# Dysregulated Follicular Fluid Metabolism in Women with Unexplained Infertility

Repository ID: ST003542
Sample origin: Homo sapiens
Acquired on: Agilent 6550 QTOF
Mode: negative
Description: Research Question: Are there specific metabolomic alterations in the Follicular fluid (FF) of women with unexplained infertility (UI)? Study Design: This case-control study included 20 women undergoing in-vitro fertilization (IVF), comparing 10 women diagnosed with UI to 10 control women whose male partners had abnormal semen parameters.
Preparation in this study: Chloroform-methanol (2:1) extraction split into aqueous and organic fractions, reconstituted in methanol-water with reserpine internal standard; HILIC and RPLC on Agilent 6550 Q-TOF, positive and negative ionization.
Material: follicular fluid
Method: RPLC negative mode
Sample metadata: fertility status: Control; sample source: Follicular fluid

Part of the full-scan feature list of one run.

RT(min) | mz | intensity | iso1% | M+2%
6.86 | 230.987 | 1.6e3 | - | -
6.86 | 356.987 | 1.6e3 | - | -
6.86 | 254.984 | 1.4e3 | - | -
6.86 | 402.992 | 1.4e3 | - | -
6.86 | 286.987 | 1.1e3 | - | -
6.86 | 176.884 | 8.6e2 | - | -
6.91 | 132.881 | 2.2e3 | - | -
6.91 | 374.986 | 2.1e3 | - | -
6.91 | 362.991 | 1.7e3 | - | -
6.91 | 436.994 | 1.5e3 | - | -
6.91 | 505.086 | 1.4e3 | - | -
6.91 | 278.985 | 1.3e3 | - | -
6.91 | 570.200 | 1.3e3 | - | -
6.91 | 241.175 | 1.1e3 | - | -
6.91 | 158.911 | 1.1e3 | - | -
6.91 | 310.990 | 1.1e3 | - | -
6.91 | 325.192 | 1.1e3 | - | -
6.91 | 593.019 | 9.0e2 | - | -
6.91 | 260.992 | 8.5e2 | - | -
6.91 | 347.199 | 8.4e2 | - | -
6.91 | 207.834 | 8.3e2 | - | -
6.91 | 177.838 | 7.2e2 | - | -
6.91 | 585.208 | 6.4e2 | - | -
6.91 | 186.872 | 6.0e2 | - | -
6.91 | 623.016 | 5.9e2 | - | -
6.91 | 561.247 | 5.3e2 | - | -
6.96 | 221.841 | 2.3e3 | - | -
6.96 | 152.880 | 2.1e3 | - | -
6.96 | 358.990 | 1.8e3 | - | -
6.96 | 569.245 | 1.6e3 | 41 | -
6.96 | 298.989 | 1.5e3 | - | -
6.96 | 406.985 | 1.4e3 | - | -
6.96 | 713.467 | 1.3e3 | - | -
6.96 | 282.983 | 1.1e3 | - | -
6.96 | 567.227 | 1.1e3 | - | -
6.96 | 535.006 | 1.1e3 | - | -
6.96 | 428.212 | 9.6e2 | - | -
6.96 | 162.997 | 8.8e2 | - | -
6.96 | 222.993 | 7.8e2 | - | -
6.96 | 514.278 | 7.4e2 | - | -
6.96 | 129.890 | 7.2e2 | - | -
6.96 | 128.994 | 6.1e2 | - | -
7.01 | 446.281 | 2.3e3 | - | -
7.01 | 185.871 | 2.3e3 | - | -
7.01 | 156.892 | 2.3e3 | - | -
7.01 | 340.983 | 1.9e3 | - | -
7.01 | 332.983 | 1.5e3 | - | -
7.01 | 452.992 | 1.4e3 | - | -
7.01 | 474.992 | 1.4e3 | - | -
7.01 | 240.986 | 1.1e3 | - | -
7.01 | 179.838 | 9.7e2 | - | -
7.01 | 194.987 | 7.7e2 | - | -
7.01 | 383.071 | 6.4e2 | - | -
7.01 | 283.188 | 5.0e2 | - | -
7.06 | 432.989 | 1.9e3 | - | -
7.06 | 163.836 | 1.6e3 | - | -
7.06 | 356.983 | 1.6e3 | - | -
7.06 | 322.987 | 1.4e3 | - | -
7.06 | 292.984 | 1.3e3 | - | -
7.06 | 226.865 | 1.1e3 | - | -
7.06 | 158.915 | 1.1e3 | - | -
7.06 | 246.989 | 1.0e3 | - | -
7.06 | 177.841 | 9.2e2 | - | -
7.06 | 258.987 | 8.8e2 | - | -
7.06 | 225.842 | 8.0e2 | - | -
7.06 | 223.167 | 7.8e2 | - | -
7.06 | 176.996 | 6.2e2 | - | -
7.06 | 164.994 | 6.0e2 | - | -
7.06 | 647.013 | 5.8e2 | - | -
7.06 | 381.178 | 5.6e2 | - | -
7.06 | 134.070 | 5.1e2 | - | -
7.12 | 474.229 | 1.9e3 | - | -
7.12 | 448.996 | 1.7e3 | - | -
7.12 | 352.983 | 1.6e3 | - | -
7.12 | 334.987 | 1.6e3 | - | -
7.12 | 322.990 | 1.5e3 | - | -
7.12 | 455.153 | 1.4e3 | - | -
7.12 | 152.993 | 7.3e2 | - | -
7.12 | 526.239 | 6.5e2 | - | -
7.12 | 440.010 | 5.2e2 | - | -
7.17 | 313.232 | 2.4e3 | - | -
7.17 | 434.993 | 1.7e3 | - | -
7.17 | 266.981 | 1.7e3 | - | -
7.17 | 290.984 | 1.5e3 | - | -
7.17 | 330.988 | 1.5e3 | - | -
7.17 | 228.986 | 1.4e3 | - | -
7.17 | 565.289 | 1.4e3 | 49 | -
7.17 | 527.003 | 1.4e3 | - | -
7.17 | 216.987 | 1.3e3 | - | -
7.17 | 554.992 | 1.2e3 | - | -
7.17 | 192.983 | 1.2e3 | - | -
7.17 | 551.238 | 1.1e3 | - | -
7.17 | 607.259 | 9.5e2 | - | -
7.17 | 192.891 | 9.2e2 | - | -
7.17 | 383.185 | 7.9e2 | - | -
7.17 | 138.918 | 7.8e2 | - | -
7.17 | 476.233 | 7.3e2 | - | -
7.17 | 229.877 | 5.4e2 | - | -
7.21 | 342.981 | 1.9e3 | - | -
7.21 | 424.238 | 1.7e3 | - | -
7.21 | 494.998 | 1.6e3 | - | -
7.21 | 513.002 | 1.5e3 | - | -
7.21 | 565.294 | 1.5e3 | 47 | -
7.21 | 220.984 | 1.3e3 | - | -
7.21 | 306.985 | 1.3e3 | - | -
7.21 | 326.986 | 1.2e3 | - | -
7.21 | 505.079 | 1.1e3 | - | -
7.21 | 573.011 | 1.1e3 | - | -
7.21 | 176.922 | 8.6e2 | - | -
7.21 | 206.987 | 7.4e2 | - | -
7.21 | 168.987 | 6.5e2 | - | -
7.25 | 267.192 | 2.6e3 | - | -
7.25 | 444.984 | 1.5e3 | - | -
7.25 | 346.984 | 1.2e3 | - | -
7.25 | 208.982 | 9.5e2 | - | -
7.25 | 274.985 | 9.2e2 | - | -
7.25 | 445.248 | 8.5e2 | - | -
7.25 | 489.262 | 8.1e2 | - | -
7.25 | 188.995 | 7.0e2 | - | -
7.28 | 368.986 | 2.2e3 | - | -
7.28 | 406.989 | 1.9e3 | - | -
7.28 | 394.985 | 1.9e3 | - | -
7.28 | 506.995 | 1.7e3 | - | -
7.28 | 548.995 | 1.5e3 | - | -
7.28 | 414.990 | 1.5e3 | - | -
7.28 | 539.000 | 1.5e3 | - | -
7.28 | 258.997 | 1.3e3 | - | -
7.28 | 272.991 | 1.2e3 | - | -
7.28 | 553.251 | 1.1e3 | - | -
7.28 | 606.242 | 7.2e2 | - | -
7.28 | 457.255 | 6.8e2 | - | -
7.28 | 122.891 | 6.7e2 | - | -
7.32 | 404.990 | 1.7e3 | - | -
7.32 | 533.008 | 1.7e3 | - | -
7.32 | 557.006 | 1.2e3 | - | -
7.32 | 310.985 | 1.2e3 | - | -
7.32 | 220.980 | 1.2e3 | - | -
7.32 | 661.263 | 7.3e2 | - | -
7.32 | 454.143 | 7.0e2 | - | -
7.32 | 665.002 | 6.8e2 | - | -
7.32 | 653.262 | 5.6e2 | - | -
7.35 | 443.250 | 2.3e3 | - | -
7.35 | 400.989 | 2.2e3 | - | -
7.35 | 161.839 | 2.1e3 | - | -
7.35 | 316.983 | 1.9e3 | - | -
7.35 | 500.994 | 1.7e3 | - | -
7.35 | 328.984 | 1.7e3 | - | -
7.35 | 547.007 | 1.7e3 | - | -
7.35 | 464.989 | 1.6e3 | - | -
7.35 | 264.986 | 1.6e3 | - | -
7.35 | 204.986 | 1.5e3 | - | -
7.35 | 302.983 | 1.5e3 | - | -
7.35 | 364.984 | 1.4e3 | - | -
7.35 | 284.989 | 1.3e3 | - | -
7.35 | 471.296 | 1.1e3 | - | -
7.35 | 320.984 | 1.1e3 | - | -
7.35 | 141.887 | 1.1e3 | - | -
7.35 | 611.010 | 1.1e3 | - | -
7.35 | 615.013 | 9.7e2 | - | -
7.35 | 238.987 | 7.8e2 | - | -
7.35 | 427.255 | 7.1e2 | - | -
7.35 | 208.998 | 5.7e2 | - | -
7.40 | 348.988 | 2.0e3 | - | -
7.40 | 382.991 | 1.7e3 | - | -
7.40 | 300.989 | 1.3e3 | - | -
7.40 | 493.310 | 1.3e3 | - | -
7.40 | 623.006 | 9.3e2 | - | -
7.40 | 157.858 | 6.5e2 | - | -
7.45 | 415.277 | 2.4e3 | - | -
7.45 | 567.309 | 2.0e3 | 46 | -
7.45 | 354.984 | 1.9e3 | - | -
7.45 | 519.002 | 1.7e3 | - | -
7.45 | 480.998 | 1.5e3 | - | -
7.45 | 613.348 | 1.5e3 | - | -
7.45 | 465.247 | 1.3e3 | - | -
7.45 | 470.290 | 9.6e2 | - | -
7.45 | 604.249 | 8.3e2 | - | -
7.45 | 190.990 | 7.9e2 | - | -
7.45 | 647.004 | 6.8e2 | - | -
7.45 | 142.989 | 6.3e2 | - | -
7.45 | 373.212 | 6.2e2 | - | -
7.45 | 566.305 | 6.2e2 | - | -
7.49 | 396.986 | 2.0e3 | - | -
7.49 | 399.283 | 1.2e3 | - | -
7.49 | 625.006 | 9.8e2 | - | -
7.49 | 243.189 | 9.4e2 | - | -
7.49 | 637.015 | 9.4e2 | - | -
7.49 | 606.320 | 8.2e2 | - | -
7.49 | 320.183 | 8.1e2 | - | -
7.49 | 599.245 | 8.1e2 | - | -
7.49 | 194.888 | 6.9e2 | - | -
7.49 | 385.192 | 6.8e2 | - | -
7.49 | 473.300 | 6.2e2 | - | -
7.49 | 361.993 | 5.0e2 | - | -
7.50 | 493.268 | 1.8e3 | 42 | -
7.50 | 553.003 | 1.4e3 | - | -
7.50 | 301.112 | 1.3e3 | - | -
7.50 | 256.981 | 9.5e2 | - | -
7.50 | 801.205 | 7.9e2 | - | -
7.50 | 556.316 | 5.4e2 | - | -
7.52 | 453.140 | 2.5e3 | - | -
7.52 | 406.986 | 2.0e3 | - | -
7.52 | 455.146 | 1.8e3 | - | -
7.52 | 470.995 | 1.8e3 | - | -
7.52 | 322.987 | 1.6e3 | - | -
7.52 | 338.991 | 1.6e3 | - | -
7.52 | 474.987 | 1.4e3 | - | -
7.52 | 632.236 | 1.2e3 | - | -
7.52 | 607.007 | 1.2e3 | - | -
7.52 | 166.994 | 9.5e2 | - | -
7.52 | 646.313 | 9.2e2 | - | -
7.52 | 173.839 | 7.8e2 | - | -
7.52 | 416.282 | 7.4e2 | - | -
7.52 | 558.204 | 6.4e2 | - | -
7.52 | 551.281 | 5.7e2 | - | -
7.56 | 372.986 | 1.8e3 | - | -
7.56 | 422.993 | 1.6e3 | - | -
7.56 | 446.993 | 1.6e3 | - | -
7.56 | 338.233 | 1.3e3 | - | -
7.56 | 647.233 | 1.3e3 | - | -
7.56 | 222.993 | 1.1e3 | - | -
7.56 | 306.988 | 1.1e3 | - | -
7.56 | 749.297 | 1.1e3 | - | -
7.56 | 457.170 | 9.5e2 | - | -
7.56 | 288.991 | 8.8e2 | - | -
7.56 | 198.997 | 8.1e2 | - | -
7.56 | 663.027 | 6.1e2 | - | -
7.60 | 380.984 | 2.6e3 | - | -
7.60 | 436.990 | 1.9e3 | - | -
7.60 | 394.991 | 1.9e3 | - | -
7.60 | 426.988 | 1.8e3 | - | -
7.60 | 471.239 | 1.7e3 | - | -
7.60 | 376.986 | 1.7e3 | - | -
7.60 | 318.982 | 1.5e3 | - | -
7.60 | 486.991 | 1.5e3 | - | -
7.60 | 314.983 | 1.4e3 | - | -
7.60 | 250.138 | 1.4e3 | - | -
7.60 | 465.260 | 1.4e3 | - | -
7.60 | 589.005 | 1.3e3 | - | -
7.60 | 457.165 | 1.1e3 | - | -
7.60 | 163.833 | 1.0e3 | - | -
7.60 | 457.250 | 1.0e3 | - | -
7.60 | 277.142 | 9.7e2 | - | -
7.60 | 194.985 | 8.2e2 | - | -
7.60 | 549.278 | 6.9e2 | - | -
7.60 | 393.173 | 6.8e2 | - | -
7.64 | 248.988 | 1.4e3 | - | -
7.64 | 497.281 | 1.0e3 | - | -
7.64 | 269.207 | 9.5e2 | - | -
7.64 | 566.217 | 6.4e2 | - | -
7.64 | 785.291 | 5.9e2 | - | -
7.66 | 438.989 | 2.0e3 | - | -
7.66 | 412.984 | 1.9e3 | - | -
7.66 | 402.985 | 1.7e3 | - | -
7.66 | 482.987 | 1.6e3 | - | -
7.66 | 567.003 | 1.5e3 | - | -
7.66 | 559.004 | 1.5e3 | - | -
7.66 | 278.982 | 1.4e3 | - | -
7.66 | 310.830 | 1.4e3 | - | -
7.66 | 413.259 | 1.0e3 | - | -
7.66 | 224.992 | 1.0e3 | - | -
7.66 | 465.172 | 9.9e2 | - | -
7.66 | 178.987 | 9.8e2 | - | -
7.66 | 301.116 | 9.4e2 | - | -
7.66 | 225.181 | 8.4e2 | - | -
7.66 | 194.078 | 5.3e2 | - | -
7.67 | 441.247 | 1.3e3 | - | -
7.67 | 529.254 | 1.2e3 | - | -
7.67 | 255.817 | 1.1e3 | - | -
7.67 | 417.296 | 6.1e2 | - | -
7.71 | 627.367 | 2.5e3 | - | -
7.71 | 504.999 | 2.2e3 | - | -
7.71 | 361.232 | 2.0e3 | - | -
7.71 | 410.988 | 1.8e3 | - | -
7.71 | 346.990 | 1.7e3 | - | -
7.71 | 384.987 | 1.6e3 | - | -
7.71 | 290.986 | 1.5e3 | - | -
7.71 | 308.988 | 1.1e3 | - | -
7.71 | 200.799 | 9.2e2 | - | -
7.71 | 258.990 | 8.4e2 | - | -
7.71 | 234.995 | 8.3e2 | - | -
7.71 | 128.994 | 8.1e2 | - | -
7.71 | 277.136 | 7.9e2 | - | -
7.75 | 424.986 | 2.2e3 | - | -
7.75 | 354.981 | 2.1e3 | - | -
7.75 | 484.991 | 2.0e3 | - | -
7.75 | 470.989 | 1.9e3 | - | -
7.75 | 560.997 | 1.7e3 | - | -
7.75 | 336.985 | 1.6e3 | - | -
7.75 | 243.191 | 1.4e3 | - | -
7.75 | 388.991 | 1.4e3 | - | -
7.75 | 282.980 | 1.4e3 | - | -
7.75 | 162.996 | 1.0e3 | - | -
7.75 | 200.996 | 7.7e2 | - | -
7.75 | 152.994 | 7.6e2 | - | -
7.79 | 445.281 | 2.3e3 | - | -
7.79 | 412.989 | 2.2e3 | - | -
7.79 | 309.200 | 2.1e3 | - | -
7.79 | 434.988 | 2.1e3 | - | -
7.79 | 366.984 | 2.0e3 | - | -
7.79 | 458.990 | 1.9e3 | - | -
7.79 | 216.987 | 1.8e3 | - | -
7.79 | 339.244 | 1.5e3 | - | -
7.79 | 296.989 | 1.3e3 | - | -
7.79 | 370.166 | 1.2e3 | - | -
7.79 | 270.982 | 1.1e3 | - | -
7.79 | 586.283 | 1.0e3 | - | -
7.79 | 140.993 | 8.9e2 | - | -
7.79 | 146.982 | 7.7e2 | - | -
7.79 | 206.985 | 7.6e2 | - | -
7.79 | 477.232 | 7.5e2 | - | -
7.79 | 349.107 | 6.1e2 | - | -
7.85 | 418.987 | 2.8e3 | - | -
7.85 | 398.987 | 2.2e3 | - | -
7.85 | 198.804 | 1.7e3 | - | -
7.85 | 593.009 | 1.5e3 | - | -
7.85 | 610.282 | 8.4e2 | - | -
7.85 | 150.862 | 8.2e2 | - | -
7.89 | 468.989 | 2.0e3 | - | -
7.89 | 386.985 | 2.0e3 | - | -
7.89 | 420.989 | 1.7e3 | - | -
7.89 | 221.842 | 1.4e3 | - | -
7.89 | 230.987 | 1.4e3 | - | -
7.89 | 218.984 | 1.2e3 | - | -
7.89 | 455.152 | 9.9e2 | - | -
7.89 | 594.289 | 9.2e2 | - | -
7.95 | 454.992 | 2.4e3 | - | -
7.95 | 452.987 | 2.2e3 | - | -
7.95 | 432.990 | 2.1e3 | - | -
7.95 | 440.990 | 2.0e3 | - | -
7.95 | 170.831 | 1.9e3 | - | -
7.95 | 464.991 | 1.8e3 | - | -
7.95 | 382.992 | 1.7e3 | - | -
7.95 | 176.831 | 1.6e3 | - | -
7.95 | 168.833 | 1.5e3 | - | -
7.95 | 507.206 | 1.3e3 | - | -
7.95 | 236.987 | 1.1e3 | - | -
7.95 | 186.996 | 1.1e3 | - | -
7.95 | 237.083 | 1.0e3 | - | -
7.95 | 425.235 | 8.2e2 | - | -
7.95 | 572.291 | 7.4e2 | - | -
7.95 | 501.237 | 7.3e2 | - | -
7.95 | 551.246 | 7.0e2 | - | -
7.98 | 450.989 | 2.3e3 | - | -
7.98 | 422.989 | 1.9e3 | - | -
7.98 | 382.056 | 1.8e3 | - | -
7.98 | 282.983 | 1.7e3 | - | -
7.98 | 711.253 | 1.5e3 | - | -
7.98 | 527.261 | 1.4e3 | - | -
7.98 | 310.991 | 1.4e3 | - | -
7.98 | 675.279 | 1.3e3 | - | -
7.98 | 163.836 | 1.3e3 | - | -
7.98 | 463.250 | 1.2e3 | - | -
7.98 | 679.008 | 9.5e2 | - | -
8.02 | 554.997 | 2.5e3 | - | -
8.02 | 482.992 | 2.2e3 | - | -
8.02 | 534.997 | 2.0e3 | - | -
8.02 | 532.999 | 2.0e3 | - | -
8.02 | 294.206 | 1.9e3 | - | -
8.02 | 496.994 | 1.9e3 | - | -
8.02 | 384.983 | 1.8e3 | - | -
8.02 | 516.992 | 1.8e3 | - | -
8.02 | 329.179 | 1.4e3 | - | -
8.02 | 292.980 | 1.3e3 | - | -
8.02 | 308.990 | 1.2e3 | - | -
8.02 | 320.189 | 1.2e3 | - | -
8.02 | 236.984 | 1.0e3 | - | -
8.02 | 272.987 | 9.8e2 | - | -
8.02 | 198.953 | 9.8e2 | - | -
8.02 | 202.992 | 9.3e2 | - | -
8.02 | 691.008 | 7.3e2 | - | -
8.06 | 456.990 | 2.2e3 | - | -
8.06 | 436.986 | 2.2e3 | - | -
8.06 | 442.990 | 2.1e3 | - | -
8.06 | 494.991 | 2.0e3 | - | -
8.06 | 304.983 | 1.9e3 | - | -
8.06 | 363.244 | 1.9e3 | - | -
8.06 | 372.987 | 1.8e3 | - | -
8.06 | 352.985 | 1.7e3 | - | -
8.06 | 608.334 | 1.5e3 | - | -
8.06 | 344.985 | 1.4e3 | - | -
8.06 | 413.195 | 1.3e3 | - | -
8.06 | 618.179 | 1.3e3 | - | -
8.06 | 323.101 | 1.2e3 | - | -
8.06 | 320.987 | 1.0e3 | - | -
8.06 | 383.065 | 9.2e2 | - | -
8.11 | 572.998 | 2.2e3 | - | -
8.11 | 506.990 | 2.0e3 | - | -
8.11 | 446.988 | 1.9e3 | - | -
8.11 | 278.984 | 1.5e3 | - | -
8.11 | 252.986 | 1.2e3 | - | -
8.11 | 310.834 | 1.1e3 | - | -
8.11 | 276.988 | 1.1e3 | - | -
8.11 | 249.149 | 1.1e3 | - | -
8.11 | 347.203 | 8.8e2 | - | -
8.11 | 379.242 | 8.7e2 | - | -
8.11 | 168.989 | 6.7e2 | - | -
8.11 | 583.251 | 6.4e2 | - | -
8.16 | 569.002 | 2.6e3 | - | -
8.16 | 448.990 | 2.5e3 | - | -
